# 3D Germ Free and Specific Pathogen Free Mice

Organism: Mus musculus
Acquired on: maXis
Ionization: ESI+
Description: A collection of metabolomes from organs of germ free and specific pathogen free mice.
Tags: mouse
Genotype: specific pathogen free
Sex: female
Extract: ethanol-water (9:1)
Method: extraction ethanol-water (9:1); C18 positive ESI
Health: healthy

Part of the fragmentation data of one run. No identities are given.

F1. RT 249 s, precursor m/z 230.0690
215.0223 (129), 197.0117 (236), 179.0032 (174), 160.9958 (124), 150.0620 (113), 149.0610 (526), 135.0954 (129), 117.0030 (122), 110.1067 (109), 106.0370 (175), 105.0332 (999), 99.9958 (126), 84.0811 (139), 77.0406 (139)

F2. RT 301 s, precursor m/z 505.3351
505.3316 (999), 337.1411 (74), 306.8441 (82), 277.1422 (94), 261.1126 (107), 261.0612 (89), 244.1670 (82), 195.1132 (89), 189.1180 (90), 177.0139 (82), 146.0358 (82), 134.0576 (75), 123.0502 (90), 109.0620 (74)

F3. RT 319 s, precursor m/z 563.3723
563.3698 (999), 560.3345 (152), 439.9504 (169), 337.1175 (184), 291.1679 (174), 285.0440 (174), 281.1443 (149), 275.1471 (186), 250.8941 (154), 175.1069 (152), 151.1094 (159), 105.0719 (159), 99.0776 (152), 95.0513 (169)

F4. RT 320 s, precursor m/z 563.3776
563.3732 (999), 477.3378 (136), 464.1149 (145), 426.0571 (170), 386.8344 (152), 330.9722 (132), 291.0461 (149), 281.1913 (134), 202.1028 (132), 199.1408 (136), 151.0069 (143), 145.0312 (158), 132.0652 (172), 95.0495 (134)

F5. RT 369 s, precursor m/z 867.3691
527.4420 (67), 456.1770 (101), 455.1660 (109), 454.2324 (72), 454.1679 (296), 453.1659 (999), 438.2047 (73), 384.2112 (83), 376.2266 (67), 359.7731 (63), 322.2245 (61), 301.7296 (74), 242.1492 (71), 205.0096 (66)

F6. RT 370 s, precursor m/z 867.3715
660.6106 (41), 455.1718 (115), 454.2448 (36), 454.1735 (492), 453.4021 (36), 453.1676 (999), 451.2418 (39), 437.1924 (50), 403.2851 (42), 400.2569 (41), 348.2240 (46), 227.0883 (43), 203.7874 (42), 140.9026 (47)

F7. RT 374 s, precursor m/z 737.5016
737.5014 (999), 668.9284 (141), 601.6830 (160), 570.7765 (141), 481.3538 (141), 437.1994 (285), 425.2114 (144), 403.9118 (169), 292.0977 (148), 263.1335 (162), 175.1410 (146), 157.0705 (148), 132.1070 (146), 86.0962 (167)

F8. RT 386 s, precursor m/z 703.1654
428.9955 (151), 425.0594 (147), 409.0557 (298), 407.0580 (999), 392.0581 (183), 391.0402 (173), 390.0474 (153), 389.0453 (705), 387.1760 (129), 337.1040 (203), 212.1579 (149), 189.1263 (143), 139.0705 (131), 91.9453 (155)

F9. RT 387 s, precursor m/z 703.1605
684.4212 (45), 409.0541 (283), 408.0576 (224), 407.0559 (999), 391.0477 (86), 390.0508 (74), 389.0464 (216), 385.7246 (46), 337.1154 (63), 285.0664 (76), 227.1315 (52), 205.1206 (46), 155.1484 (48), 149.0594 (53)

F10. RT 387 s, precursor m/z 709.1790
683.2698 (60), 411.0541 (90), 410.0582 (121), 409.0523 (118), 399.0772 (273), 398.2117 (58), 395.0604 (61), 393.2328 (68), 393.0480 (71), 391.0428 (82), 338.1084 (215), 337.1039 (999), 303.2163 (59), 274.1259 (65)

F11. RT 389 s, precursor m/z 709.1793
417.0750 (70), 411.0453 (90), 410.0575 (85), 409.0556 (163), 399.0751 (171), 395.0666 (77), 338.1076 (165), 337.1452 (48), 337.1052 (999), 336.9701 (48), 326.2154 (46), 227.1663 (47), 209.1142 (46), 149.0540 (57)

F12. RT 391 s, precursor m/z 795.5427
795.5411 (999), 495.0616 (142), 485.2240 (126), 416.0752 (130), 338.1159 (214), 337.1093 (316), 191.0665 (140), 133.1041 (128), 132.1061 (147), 120.0891 (147), 118.0999 (128), 117.0975 (132), 101.0581 (136), 84.9619 (134)

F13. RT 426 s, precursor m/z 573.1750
573.1747 (999), 500.0686 (107), 475.9968 (109), 365.1360 (151), 275.1540 (123), 247.2063 (173), 233.0779 (135), 230.1695 (109), 227.1246 (110), 180.2154 (109), 177.9808 (114), 172.0561 (125), 102.0681 (105), 95.0088 (119)

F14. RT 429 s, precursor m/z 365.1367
365.1356 (999), 255.9860 (104), 252.0638 (83), 243.0999 (85), 231.0478 (85), 227.0286 (137), 219.0343 (127), 183.2003 (94), 158.9273 (85), 156.0411 (92), 140.9900 (80), 105.0344 (94), 103.1209 (90), 88.0011 (127)

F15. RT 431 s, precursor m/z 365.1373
365.1345 (999), 362.2473 (90), 289.1771 (80), 243.0996 (109), 225.0473 (69), 198.9052 (64), 163.0800 (88), 163.0258 (87), 155.1039 (67), 149.1221 (90), 123.0834 (116), 121.1219 (81), 107.0372 (77), 105.0333 (203)

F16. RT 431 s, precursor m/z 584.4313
521.0476 (85), 495.2481 (82), 466.2284 (69), 365.1331 (117), 282.0451 (77), 243.2880 (272), 242.2843 (999), 236.9744 (73), 191.1026 (96), 177.1622 (69), 165.1569 (77), 121.0650 (68), 109.0642 (69), 106.0380 (118)

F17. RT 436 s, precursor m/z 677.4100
677.4092 (252), 596.3219 (128), 439.1502 (111), 419.2849 (111), 366.1388 (336), 365.2762 (112), 365.1352 (999), 337.1035 (264), 336.8708 (128), 335.2164 (293), 246.0562 (116), 163.1499 (147), 143.1032 (116), 118.0827 (122)

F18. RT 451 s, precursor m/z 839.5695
839.5679 (999), 726.9234 (190), 722.4230 (180), 655.5474 (190), 535.4052 (217), 482.7936 (183), 422.2321 (196), 372.1767 (213), 367.1547 (210), 262.9205 (180), 207.9960 (847), 195.1212 (186), 184.0739 (549), 157.0829 (183)

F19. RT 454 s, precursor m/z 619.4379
619.4365 (999), 617.4066 (176), 518.2913 (97), 499.3075 (101), 479.0362 (135), 393.1497 (103), 377.1094 (123), 367.2082 (109), 337.1003 (129), 237.1759 (121), 223.9418 (91), 175.1488 (146), 163.1217 (107), 147.1138 (129)

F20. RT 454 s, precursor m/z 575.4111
575.4124 (999), 573.3563 (123), 541.3323 (102), 508.0918 (94), 449.2294 (86), 426.4090 (88), 406.2321 (96), 405.9797 (102), 368.2794 (139), 332.1658 (153), 289.1832 (80), 277.1353 (88), 181.0432 (102), 135.0005 (114)

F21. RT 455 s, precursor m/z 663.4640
663.4659 (999), 617.0414 (78), 496.9209 (73), 453.3342 (67), 441.1767 (78), 438.2256 (87), 405.2313 (94), 385.1778 (75), 355.1913 (73), 338.2182 (69), 313.2069 (85), 184.0971 (66), 184.0728 (67), 123.0415 (69)

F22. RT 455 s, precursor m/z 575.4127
575.4111 (999), 573.4089 (140), 514.1996 (121), 432.9112 (121), 409.2548 (130), 393.3155 (140), 383.2614 (112), 371.0926 (112), 337.1061 (121), 310.7141 (119), 308.2735 (130), 274.7645 (127), 149.0612 (121), 107.0843 (151)

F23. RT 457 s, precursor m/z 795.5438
795.5453 (999), 761.4103 (84), 607.5611 (90), 606.5737 (81), 598.5810 (89), 531.3934 (81), 525.3561 (90), 507.1114 (94), 474.1719 (89), 459.0533 (95), 399.2751 (95), 390.8280 (95), 313.2668 (97), 89.0708 (81)

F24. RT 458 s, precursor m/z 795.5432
795.5419 (999), 793.4828 (183), 775.9103 (196), 748.7870 (134), 569.2108 (119), 527.4189 (121), 369.1347 (113), 185.0884 (134), 158.9873 (124), 157.1030 (117), 133.0853 (141), 128.0301 (153), 117.0911 (119), 103.0582 (155)

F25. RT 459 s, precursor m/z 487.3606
487.3610 (999), 485.3485 (102), 430.1942 (125), 388.3797 (80), 371.1711 (111), 343.2968 (95), 328.9099 (87), 290.8083 (91), 287.1790 (118), 282.1349 (128), 223.1366 (100), 177.1091 (107), 160.9584 (84), 158.0737 (127)

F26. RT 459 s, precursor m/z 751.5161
751.5163 (999), 688.9945 (67), 685.0919 (70), 629.1340 (73), 553.0416 (91), 493.2679 (70), 342.9066 (67), 292.3053 (64), 278.2254 (69), 275.1537 (70), 204.0855 (64), 195.0244 (64), 184.0747 (78), 155.0394 (87)

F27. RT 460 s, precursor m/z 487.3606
487.3564 (999), 485.3453 (163), 451.2419 (92), 437.2070 (108), 436.4674 (92), 431.2793 (76), 401.1642 (72), 367.1592 (87), 348.2426 (98), 348.1573 (72), 283.0774 (83), 226.9476 (99), 132.0194 (72), 121.0671 (92)

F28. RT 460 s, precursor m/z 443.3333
443.3327 (999), 425.3839 (95), 408.1379 (111), 326.0682 (115), 306.7014 (90), 259.2018 (100), 214.1254 (122), 210.1013 (92), 179.1414 (106), 154.0213 (84), 147.1212 (90), 113.0610 (87), 112.9913 (89), 95.0881 (114)

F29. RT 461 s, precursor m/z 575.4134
575.4125 (999), 563.3035 (38), 541.3429 (38), 477.2640 (43), 461.2971 (45), 393.3242 (47), 365.1892 (36), 364.9993 (38), 355.1732 (36), 327.1499 (38), 311.2616 (35), 209.1518 (34), 184.1217 (43), 149.0591 (35)

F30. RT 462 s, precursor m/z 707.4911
707.4895 (999), 697.4999 (26), 591.3812 (32), 432.2378 (28), 417.2036 (30), 385.1822 (47), 345.2332 (29), 311.1983 (26), 267.1901 (28), 196.0586 (34), 179.1122 (27), 177.1066 (27), 149.0978 (28), 80.9609 (27)

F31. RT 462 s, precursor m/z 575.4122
575.4137 (999), 544.6591 (38), 514.1282 (31), 427.3092 (38), 416.1689 (31), 395.8313 (37), 371.2501 (34), 365.9149 (35), 340.9880 (31), 320.1975 (35), 241.1635 (42), 165.1569 (33), 149.0541 (37), 115.9689 (36)

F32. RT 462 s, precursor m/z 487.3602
487.3592 (999), 439.8339 (66), 429.3456 (66), 427.2105 (83), 413.9739 (66), 365.0940 (81), 317.2378 (68), 301.9369 (68), 300.8981 (81), 253.0051 (68), 209.1315 (73), 190.9871 (68), 148.0462 (66), 86.0944 (80)

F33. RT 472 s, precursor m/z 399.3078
399.3064 (999), 369.2337 (79), 361.1841 (74), 357.1719 (66), 343.1271 (67), 336.9543 (99), 321.1687 (58), 315.1905 (92), 299.6850 (54), 296.2914 (64), 289.0886 (92), 264.2665 (79), 258.1783 (83), 163.0354 (66)

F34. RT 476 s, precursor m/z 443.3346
443.3336 (999), 439.7004 (32), 389.1710 (90), 380.6931 (33), 343.1696 (67), 334.1111 (58), 333.1012 (75), 315.0985 (75), 287.1185 (33), 287.0964 (51), 259.0316 (79), 217.9706 (32), 179.0674 (59), 175.1465 (38)

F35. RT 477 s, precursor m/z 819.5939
816.6467 (78), 635.5760 (80), 634.5880 (337), 633.5818 (390), 608.6371 (80), 293.2850 (65), 292.1059 (63), 265.2697 (67), 185.0703 (62), 184.0736 (999), 179.0404 (60), 171.1212 (65), 126.8453 (63), 85.0830 (65)

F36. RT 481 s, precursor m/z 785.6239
783.5296 (95), 603.5183 (96), 506.3646 (103), 418.3128 (174), 406.2248 (115), 395.3552 (340), 393.3389 (193), 390.2744 (171), 367.3136 (151), 365.3143 (106), 184.0735 (999), 182.9448 (118), 127.1097 (105), 97.1050 (115)

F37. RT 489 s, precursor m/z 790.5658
743.2105 (96), 714.6174 (100), 648.5822 (85), 606.5463 (238), 605.5432 (194), 552.4332 (88), 461.1253 (93), 339.3523 (139), 185.0718 (96), 184.0741 (999), 181.1208 (93), 157.1054 (100), 106.0460 (139), 88.0456 (100)

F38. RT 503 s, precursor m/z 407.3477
405.2910 (125), 367.2620 (121), 306.7606 (115), 265.2145 (132), 264.2697 (922), 241.1572 (151), 216.7952 (134), 191.1106 (138), 184.0720 (999), 165.0904 (113), 125.0005 (117), 107.0823 (113), 93.0675 (117), 83.0852 (123)

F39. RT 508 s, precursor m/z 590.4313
590.4302 (999), 547.3518 (387), 533.0115 (374), 466.2744 (374), 412.3599 (773), 411.3908 (799), 411.3550 (542), 411.2474 (380), 408.7277 (393), 393.9027 (464), 353.2679 (445), 330.1219 (393), 231.1198 (445), 217.1315 (374)

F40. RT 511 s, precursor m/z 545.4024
545.4003 (999), 543.3224 (134), 488.3126 (106), 483.3352 (119), 477.3232 (112), 405.2668 (108), 371.1627 (121), 239.0867 (123), 177.1088 (106), 164.9240 (127), 147.0390 (142), 133.0810 (106), 125.1025 (181), 101.0639 (188)

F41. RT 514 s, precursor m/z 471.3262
471.3304 (999), 469.2966 (93), 469.0095 (74), 467.8522 (55), 409.0825 (76), 350.8593 (80), 270.1451 (95), 264.8490 (78), 251.0549 (118), 238.8078 (133), 205.0694 (84), 184.9858 (120), 135.0839 (133), 120.0022 (48)

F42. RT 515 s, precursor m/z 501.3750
501.3769 (999), 498.3321 (107), 482.4807 (98), 441.3279 (132), 392.1306 (91), 384.1960 (114), 375.0172 (161), 371.2580 (98), 365.1360 (134), 309.0841 (123), 224.9519 (91), 184.8902 (100), 145.0983 (98), 143.0796 (112)

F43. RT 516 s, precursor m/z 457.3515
457.3489 (999), 437.2406 (109), 354.2858 (81), 349.0001 (87), 345.2484 (91), 222.8934 (84), 217.0501 (82), 191.0283 (91), 190.1392 (84), 164.9220 (109), 157.0907 (101), 133.1020 (106), 111.0453 (97), 91.0554 (96)

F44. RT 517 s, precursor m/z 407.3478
405.3364 (120), 387.2879 (93), 372.2889 (96), 361.3927 (103), 314.9301 (129), 264.2680 (541), 237.0845 (105), 216.0263 (117), 185.0799 (93), 184.1071 (120), 184.0739 (999), 135.1135 (93), 124.9994 (89), 123.1196 (89)

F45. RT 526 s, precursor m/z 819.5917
817.6674 (45), 816.7738 (42), 816.6470 (65), 635.5811 (65), 634.5869 (266), 633.5805 (357), 367.3181 (39), 293.2879 (48), 247.2490 (38), 186.0752 (54), 185.0793 (75), 184.0740 (999), 183.9195 (34), 86.0982 (35)

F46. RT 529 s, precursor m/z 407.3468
405.4039 (78), 266.2827 (76), 265.2726 (194), 264.2695 (602), 237.0661 (83), 194.1898 (76), 190.0022 (92), 184.0720 (999), 178.1107 (96), 113.0463 (93), 93.0712 (97), 86.0944 (103), 85.0977 (85), 82.0647 (99)

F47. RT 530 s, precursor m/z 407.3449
405.3502 (76), 347.3270 (60), 295.1910 (58), 265.2798 (117), 264.3283 (63), 264.2684 (477), 241.8832 (55), 212.0273 (73), 184.0726 (999), 124.0888 (56), 111.1185 (80), 96.0812 (60), 93.0675 (57), 81.0521 (60)

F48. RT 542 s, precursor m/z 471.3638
471.3650 (999), 407.4996 (82), 371.2460 (99), 345.2665 (92), 334.0092 (81), 331.2647 (84), 291.2968 (105), 283.2647 (78), 243.1710 (104), 239.2317 (79), 189.1672 (79), 184.8910 (88), 177.1329 (92), 117.0976 (130)

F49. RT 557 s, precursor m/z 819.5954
817.6473 (76), 816.6500 (84), 815.6944 (24), 635.5848 (46), 634.5804 (160), 633.5812 (196), 381.3141 (27), 186.0767 (68), 185.0763 (170), 184.0741 (999), 173.0247 (27), 130.8413 (21), 109.1069 (24), 87.8761 (23)

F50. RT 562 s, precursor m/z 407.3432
405.3284 (116), 283.1138 (122), 278.2914 (118), 275.2025 (109), 265.2679 (229), 264.2686 (555), 246.0870 (113), 215.1852 (102), 184.0745 (999), 177.1883 (109), 165.0901 (100), 157.0281 (92), 124.9992 (166), 95.0822 (162)

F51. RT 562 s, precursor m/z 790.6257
790.6271 (54), 611.8967 (40), 606.6417 (54), 606.5584 (101), 605.5475 (167), 352.2879 (43), 326.2508 (38), 265.2498 (58), 219.2104 (48), 185.0779 (102), 184.1941 (39), 184.0730 (999), 160.8675 (46), 86.0943 (58)

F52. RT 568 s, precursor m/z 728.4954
728.5016 (158), 726.5468 (71), 687.4437 (334), 686.4390 (461), 685.4346 (999), 605.5799 (76), 514.2265 (65), 447.2767 (66), 313.1928 (61), 233.1734 (72), 215.1460 (96), 186.1264 (141), 184.0717 (106), 117.0920 (90)

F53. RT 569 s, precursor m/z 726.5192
723.4941 (79), 688.4409 (71), 686.5305 (63), 686.4416 (476), 685.5188 (73), 685.4334 (999), 608.3985 (63), 389.2576 (58), 331.2282 (63), 302.7003 (66), 273.1888 (58), 233.1760 (99), 186.1205 (153), 117.0909 (89)

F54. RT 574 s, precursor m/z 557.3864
555.0237 (788), 538.4539 (915), 528.3859 (859), 484.7257 (788), 439.1490 (999), 389.2882 (886), 337.1692 (915), 304.8340 (788), 301.2144 (760), 215.1674 (760), 190.8986 (788), 177.1113 (774), 160.0388 (802), 133.0832 (957)

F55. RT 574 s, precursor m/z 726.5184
726.5240 (47), 687.4384 (141), 686.4363 (442), 685.4341 (999), 683.1091 (32), 681.1704 (32), 664.4391 (44), 438.2871 (35), 283.1870 (32), 244.1669 (35), 200.1207 (36), 157.1425 (33), 145.0905 (36), 117.0887 (68)

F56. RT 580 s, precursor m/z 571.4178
571.4185 (999), 568.3102 (167), 557.3317 (140), 488.3048 (142), 478.3540 (145), 439.5127 (140), 362.1561 (137), 312.3002 (145), 299.1557 (155), 186.9102 (177), 184.0730 (150), 165.1082 (142), 126.9707 (155), 97.1010 (135)

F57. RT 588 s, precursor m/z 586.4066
584.8918 (606), 584.5409 (662), 515.1467 (629), 412.2765 (999), 351.2536 (730), 332.2603 (741), 273.2016 (640), 244.0458 (831), 215.2029 (618), 210.1012 (606), 187.9415 (595), 157.1304 (606), 117.0911 (741), 115.0778 (864)

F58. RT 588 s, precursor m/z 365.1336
349.3413 (447), 324.3280 (340), 283.2712 (303), 184.1740 (999), 183.1857 (651), 166.1622 (348), 125.0627 (272), 123.1185 (431), 113.0377 (401), 95.0861 (401)

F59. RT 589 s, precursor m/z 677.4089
677.4017 (243), 675.5208 (121), 664.4523 (167), 663.4482 (587), 662.7788 (137), 608.3992 (231), 607.3912 (999), 552.3329 (232), 551.4016 (138), 551.3279 (996), 495.2667 (348), 434.1531 (108), 404.9875 (124), 164.9193 (110)

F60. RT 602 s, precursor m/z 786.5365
786.5338 (919), 784.6083 (359), 645.6130 (205), 644.5990 (232), 643.5948 (213), 396.3552 (271), 395.3525 (533), 393.3293 (391), 391.2734 (237), 390.2769 (259), 184.0750 (999), 175.1313 (276), 124.0880 (413), 117.0889 (296)

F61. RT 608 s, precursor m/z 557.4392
557.4416 (999), 552.1154 (96), 421.2404 (114), 392.1414 (100), 391.3505 (120), 391.3191 (96), 328.3042 (136), 327.1994 (94), 311.2912 (104), 284.8094 (128), 283.1673 (94), 240.8822 (120), 139.0328 (120), 133.0873 (124)

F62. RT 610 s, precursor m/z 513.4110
513.4124 (999), 511.3010 (80), 382.8057 (76), 362.8069 (75), 340.3383 (97), 313.1930 (112), 284.2692 (90), 283.2847 (102), 261.2636 (78), 258.2488 (85), 226.0142 (90), 159.0700 (97), 150.0993 (81), 109.0994 (103)

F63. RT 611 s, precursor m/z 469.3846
469.3828 (999), 467.3053 (138), 465.0092 (112), 447.2892 (89), 431.4026 (121), 367.2501 (97), 333.0685 (127), 309.1182 (89), 284.8222 (91), 211.2146 (108), 199.0337 (95), 165.1642 (88), 160.1170 (147), 82.9456 (97)

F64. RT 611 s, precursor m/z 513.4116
513.4125 (999), 495.3886 (77), 470.2320 (93), 469.3541 (98), 457.2786 (72), 417.3044 (74), 406.7971 (80), 373.1631 (77), 342.9982 (71), 325.8093 (83), 275.3148 (80), 184.8881 (127), 165.1004 (81), 105.0880 (96)

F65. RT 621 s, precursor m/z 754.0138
754.0193 (466), 617.5936 (744), 390.2697 (389), 367.3169 (653), 287.1785 (336), 261.1723 (547), 258.1653 (336), 244.1678 (351), 229.1453 (754), 204.1305 (341), 203.1273 (999), 200.1238 (389), 145.0810 (461), 87.0443 (725)

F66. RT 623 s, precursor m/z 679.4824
677.4077 (999), 663.4443 (164), 608.3967 (113), 474.9733 (113), 412.9955 (117), 389.2501 (113), 360.7956 (113), 244.1609 (113), 235.1722 (129), 234.1825 (118), 224.0165 (115), 215.1589 (142), 206.1366 (155), 157.1280 (210)

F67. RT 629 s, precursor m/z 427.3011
427.3000 (999), 425.3640 (352), 425.2441 (84), 381.2646 (94), 371.1707 (94), 325.3235 (89), 315.1165 (91), 298.9973 (87), 255.1181 (114), 185.8788 (91), 184.8946 (120), 153.1319 (87), 115.9635 (109), 90.9737 (93)

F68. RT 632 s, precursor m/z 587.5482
587.5491 (999), 585.4676 (99), 585.4244 (92), 566.4122 (87), 307.2242 (134), 291.7825 (105), 282.8236 (86), 282.2790 (109), 235.1451 (87), 226.9629 (105), 212.9202 (87), 181.9488 (99), 160.9864 (97), 120.9623 (124)

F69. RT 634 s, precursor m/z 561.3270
559.5922 (189), 559.5194 (999), 559.3794 (788), 532.1603 (148), 515.3137 (120), 513.3717 (127), 430.9167 (122), 309.1366 (133), 279.1949 (120), 249.0402 (131), 239.1153 (125), 232.0856 (118), 213.1176 (150), 147.1504 (174)

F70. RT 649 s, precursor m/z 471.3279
471.3253 (999), 469.3857 (134), 469.3267 (112), 386.9777 (95), 369.2562 (92), 347.2187 (110), 237.2338 (108), 185.0393 (105), 184.0725 (112), 177.0770 (129), 139.0162 (95), 134.9980 (95), 121.1018 (120), 109.0991 (105)

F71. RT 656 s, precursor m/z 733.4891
733.4926 (999), 604.5394 (396), 496.9969 (333), 495.3055 (413), 447.2900 (344), 376.9673 (385), 360.8486 (390), 335.2348 (419), 295.1092 (402), 235.1613 (373), 206.1476 (494), 203.1291 (339), 195.1522 (539), 157.1233 (448)

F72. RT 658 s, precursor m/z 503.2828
503.2843 (999), 501.4351 (122), 471.3539 (151), 458.3425 (140), 458.2753 (142), 403.8162 (133), 218.1583 (146), 184.8943 (142), 168.9851 (120), 140.0662 (181), 122.0709 (133), 120.9665 (118), 116.9900 (138), 90.9762 (120)

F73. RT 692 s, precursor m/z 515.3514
515.3545 (999), 513.5099 (113), 513.4328 (126), 513.3253 (120), 512.5059 (117), 470.3139 (128), 412.2600 (113), 285.8262 (113), 256.9660 (109), 242.8453 (158), 184.8854 (120), 182.8934 (117), 172.9773 (109), 148.9252 (122)

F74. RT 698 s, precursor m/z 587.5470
587.5463 (999), 385.2326 (121), 382.9458 (140), 301.3125 (133), 295.1636 (140), 291.9315 (113), 291.0085 (121), 281.9547 (105), 269.8868 (129), 255.1564 (107), 247.2018 (113), 216.9202 (232), 184.9857 (109), 148.9351 (109)

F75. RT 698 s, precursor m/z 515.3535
515.3560 (999), 513.4143 (235), 512.5065 (128), 472.4076 (135), 381.8030 (130), 251.1618 (160), 233.0644 (130), 231.0779 (170), 221.0245 (125), 211.0185 (165), 184.8871 (137), 178.0257 (137), 176.0684 (151), 80.9501 (128)

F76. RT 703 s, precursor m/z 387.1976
387.1983 (999), 385.2924 (91), 385.2534 (141), 385.2194 (89), 341.1924 (177), 324.3243 (202), 297.1226 (86), 256.2616 (107), 244.1319 (116), 216.9139 (84), 198.0864 (103), 193.0107 (127), 184.9092 (82), 170.9410 (91)

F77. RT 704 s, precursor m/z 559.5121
559.5187 (999), 557.4969 (124), 556.4147 (114), 515.4157 (146), 515.3157 (213), 453.9466 (126), 330.8511 (140), 233.0240 (128), 226.9514 (234), 219.0951 (122), 216.9185 (114), 208.8834 (118), 206.9029 (154), 175.0273 (110)

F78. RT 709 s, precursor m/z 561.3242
561.3212 (999), 559.5744 (185), 559.5173 (739), 559.3843 (816), 536.3578 (170), 515.3276 (278), 457.2727 (164), 342.9466 (167), 254.9877 (170), 226.9545 (230), 209.1080 (249), 163.0556 (191), 162.0419 (170), 90.9755 (175)

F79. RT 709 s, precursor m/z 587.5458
587.5527 (999), 454.9817 (147), 313.1761 (220), 252.8970 (144), 226.9533 (197), 218.9191 (273), 216.9676 (149), 216.9224 (275), 181.9429 (151), 172.0337 (149), 158.9625 (222), 137.0615 (149), 135.0004 (147), 134.0183 (172)

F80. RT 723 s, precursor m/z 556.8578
339.9720 (899), 318.9537 (999), 300.9843 (871), 271.0606 (842), 256.9187 (899), 249.1560 (828), 226.9541 (970), 216.9249 (956), 194.0153 (985), 158.9673 (842), 132.1062 (856), 119.0850 (999), 101.0942 (856), 80.9520 (856)

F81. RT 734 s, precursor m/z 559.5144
559.5141 (999), 515.3172 (133), 491.9952 (133), 433.0008 (129), 379.2152 (133), 303.8245 (138), 299.9631 (142), 277.8200 (133), 266.8540 (142), 226.9501 (149), 221.0532 (136), 181.9505 (185), 162.0567 (160), 90.8787 (127)

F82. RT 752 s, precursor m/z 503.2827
503.2834 (999), 501.3662 (265), 458.2849 (131), 457.2738 (251), 437.1818 (131), 399.2363 (196), 295.2666 (168), 184.8881 (283), 184.0706 (140), 162.9953 (152), 162.0602 (191), 158.9575 (193), 156.9539 (127), 135.0078 (134)

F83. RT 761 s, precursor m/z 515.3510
515.3536 (999), 513.3997 (101), 379.1652 (96), 323.0446 (96), 318.7857 (98), 256.2586 (113), 252.8808 (107), 236.0563 (101), 202.8996 (98), 184.8892 (167), 176.0625 (142), 175.0354 (110), 90.9797 (115), 80.9508 (150)

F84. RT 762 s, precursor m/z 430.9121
429.2775 (498), 429.2251 (137), 394.3328 (137), 390.9965 (154), 385.1968 (152), 226.9516 (999), 184.8880 (284), 177.0744 (176), 162.0466 (193), 159.9711 (135), 158.9637 (313), 133.0604 (156), 128.0501 (154), 90.9784 (183)

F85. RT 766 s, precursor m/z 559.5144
559.5164 (999), 557.4852 (113), 538.8278 (113), 516.3170 (148), 515.3199 (170), 437.1976 (119), 256.9976 (148), 252.8716 (117), 226.9518 (367), 205.0517 (127), 196.9971 (121), 190.9014 (127), 176.0679 (111), 158.9650 (127)

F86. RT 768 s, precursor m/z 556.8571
554.2823 (362), 553.8515 (381), 418.9863 (368), 393.1016 (362), 389.0251 (368), 327.8139 (375), 286.8952 (400), 286.0373 (412), 256.9113 (362), 251.0129 (475), 226.9550 (612), 220.9587 (450), 216.9250 (999), 158.9640 (400)

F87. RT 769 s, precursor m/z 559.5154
559.5137 (999), 515.3221 (402), 509.8187 (176), 384.9711 (162), 292.9852 (178), 256.9726 (184), 231.0928 (170), 226.9460 (232), 224.9068 (159), 218.9164 (238), 162.9941 (167), 158.9646 (551), 157.1229 (170), 120.9883 (159)

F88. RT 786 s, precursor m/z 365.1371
349.3156 (621), 324.3374 (675), 321.0700 (716), 216.1902 (567), 185.1753 (607), 184.8882 (797), 162.9928 (783), 162.0906 (999), 136.0887 (702)

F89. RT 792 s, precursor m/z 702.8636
699.3389 (50), 698.9656 (43), 537.3955 (47), 433.0318 (43), 430.9111 (110), 363.9352 (91), 362.9289 (310), 338.1055 (55), 295.9500 (60), 243.9375 (43), 226.9513 (999), 158.9647 (103), 145.0862 (43), 84.9987 (59)

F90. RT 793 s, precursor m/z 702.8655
635.0060 (40), 430.9140 (115), 368.1882 (38), 362.9249 (252), 294.9395 (88), 286.9500 (46), 226.9523 (999), 215.1709 (43), 210.0522 (36), 205.0863 (37), 200.1179 (37), 190.0979 (39), 158.9649 (143), 90.9771 (72)

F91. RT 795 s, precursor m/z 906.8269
904.7968 (117), 850.7503 (111), 838.6435 (303), 835.6536 (219), 634.8686 (128), 498.8989 (190), 462.8730 (141), 430.9107 (225), 362.9255 (307), 296.8635 (113), 242.9260 (192), 226.9508 (999), 158.9594 (111), 128.9471 (111)
